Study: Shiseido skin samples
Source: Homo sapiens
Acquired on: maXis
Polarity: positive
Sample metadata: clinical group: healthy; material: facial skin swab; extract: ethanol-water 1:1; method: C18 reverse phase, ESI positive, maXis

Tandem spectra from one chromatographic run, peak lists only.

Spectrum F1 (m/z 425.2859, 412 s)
MZ | relative abundance
:-: | :-:
152.0607 | 2
177.1219 | 2
184.0773 | 1
207.0581 | 2
224.0871 | 3
233.0666 | 2
251.0832 | 2
255.1272 | 2
263.0791 | 2
275.1831 | 3
281.2330 | 2
312.0385 | 2
315.0849 | 2
345.2675 | 2
347.2462 | 2
361.2185 | 2
407.0644 | 2
422.7828 | 4
423.3189 | 2
423.7475 | 2
423.7846 | 2
425.2861 | 100

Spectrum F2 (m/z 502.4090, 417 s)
MZ | relative abundance
:-: | :-:
89.0619 | 3
133.0867 | 3
163.0277 | 3
177.1119 | 5
189.1569 | 2
203.0237 | 2
207.0613 | 3
238.1628 | 5
263.2318 | 2
265.2532 | 4
307.1039 | 3
308.2942 | 100
309.2986 | 25
310.2742 | 2
312.1553 | 2
323.3043 | 2
451.2610 | 2
491.8207 | 2
492.2250 | 3
499.3000 | 2
500.3506 | 3
502.4049 | 59

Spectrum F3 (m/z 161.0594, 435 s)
MZ | relative abundance
:-: | :-:
101.0522 | 15
126.0489 | 21
133.0603 | 9
140.8927 | 5
148.9546 | 19
161.0573 | 100

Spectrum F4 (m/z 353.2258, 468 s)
MZ | relative abundance
:-: | :-:
95.0849 | 5
152.0604 | 6
155.0509 | 4
167.0622 | 25
167.1377 | 4
176.0704 | 7
189.0776 | 10
190.0500 | 6
211.0902 | 10
212.1080 | 5
219.0568 | 15
220.0947 | 16
251.0727 | 4
263.0895 | 8
300.1964 | 5
307.0989 | 4
311.2942 | 18
331.2121 | 7
331.2956 | 7
333.1240 | 5
351.1223 | 10
353.2260 | 100

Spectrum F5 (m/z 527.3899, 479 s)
MZ | relative abundance
:-: | :-:
243.1248 | 1
311.2905 | 1
339.3206 | 1
507.4255 | 1
524.3475 | 1
524.8459 | 1
525.3746 | 16
527.3906 | 100

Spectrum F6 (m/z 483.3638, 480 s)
MZ | relative abundance
:-: | :-:
199.0964 | 1
311.2439 | 1
311.2924 | 3
312.2994 | 1
339.3272 | 1
480.3249 | 1
480.8185 | 1
481.3496 | 6
483.3648 | 100

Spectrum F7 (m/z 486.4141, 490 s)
MZ | relative abundance
:-: | :-:
123.1129 | 6
150.1173 | 11
170.1527 | 100
171.1574 | 25
198.1832 | 12
207.1316 | 7
217.0794 | 8
227.1087 | 13
227.2122 | 15
244.0430 | 6
254.2529 | 29
255.2321 | 47
270.2256 | 9
276.2231 | 15
325.0792 | 7
351.3185 | 6
420.3513 | 7
471.2786 | 8
483.3599 | 66
484.2739 | 6
484.3685 | 76
486.4130 | 54

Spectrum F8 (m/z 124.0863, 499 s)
MZ | relative abundance
:-: | :-:
119.9082 | 1
124.0870 | 100

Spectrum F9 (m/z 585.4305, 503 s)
MZ | relative abundance
:-: | :-:
582.3868 | 3
583.4155 | 100
585.4335 | 41

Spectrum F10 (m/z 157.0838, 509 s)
MZ | relative abundance
:-: | :-:
115.9630 | 12
157.0838 | 100

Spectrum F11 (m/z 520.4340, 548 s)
MZ | relative abundance
:-: | :-:
190.9030 | 24
208.9119 | 11
215.1430 | 7
216.9203 | 17
250.2498 | 11
289.1700 | 9
296.1224 | 3
299.0555 | 13
308.8316 | 10
351.2997 | 9
367.9502 | 11
379.1562 | 5
396.2994 | 17
422.8258 | 10
438.3619 | 13
477.1192 | 3
481.3120 | 8
503.4294 | 9
504.4225 | 8
513.9926 | 10
520.4286 | 100

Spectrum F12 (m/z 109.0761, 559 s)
MZ | relative abundance
:-: | :-:
108.5143 | 20
109.0769 | 100
